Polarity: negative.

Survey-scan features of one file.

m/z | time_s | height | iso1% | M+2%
707.431 | 1048 | 1.8e2 | - | -
713.172 | 1050 | 3.9e1 | - | -
925.223 | 1051 | 3.8e1 | - | -
293.177 | 1056 | 9.5e1 | - | -
485.279 | 1056 | 4.1e1 | - | -
325.183 | 1058 | 3.3e1 | - | -
167.877 | 1058 | 3.1e1 | - | -
169.875 | 1059 | 3.4e1 | - | -
144.883 | 1061 | 2.7e1 | - | -
588.897 | 1062 | 4.2e1 | - | -
158.910 | 1063 | 7.2e1 | - | -
316.944 | 1063 | 7.1e1 | - | -
452.918 | 1063 | 5.0e1 | - | -
180.971 | 1063 | 3.0e1 | - | -
112.984 | 1064 | 1.5e2 | - | -
248.957 | 1064 | 7.3e1 | - | -
384.935 | 1064 | 4.9e1 | - | -
730.539 | 1068 | 7.1e1 | - | -
162.890 | 1069 | 1.4e2 | - | -
161.890 | 1070 | 4.9e1 | - | -
100.967 | 1071 | 4.4e1 | - | -
103.920 | 1073 | 7.6e1 | - | -
104.927 | 1073 | 3.4e1 | - | -
656.637 | 1075 | 2.6e1 | - | -
274.852 | 1075 | 2.6e1 | - | -
307.851 | 1076 | 1.2e2 | - | -
102.948 | 1076 | 9.2e1 | - | -
217.858 | 1076 | 7.5e1 | - | -
453.781 | 1076 | 4.4e1 | - | -
336.853 | 1076 | 4.2e1 | - | -
537.710 | 1076 | 3.4e1 | - | -
533.705 | 1076 | 3.0e1 | - | -
539.700 | 1076 | 2.9e1 | - | -
722.536 | 1076 | 2.8e1 | - | -
174.877 | 1076 | 2.7e1 | - | -
146.936 | 1077 | 1.1e2 | - | -
541.700 | 1077 | 8.5e1 | - | -
424.769 | 1077 | 8.4e1 | - | -
190.924 | 1077 | 8.4e1 | - | -
218.862 | 1077 | 5.1e1 | - | -
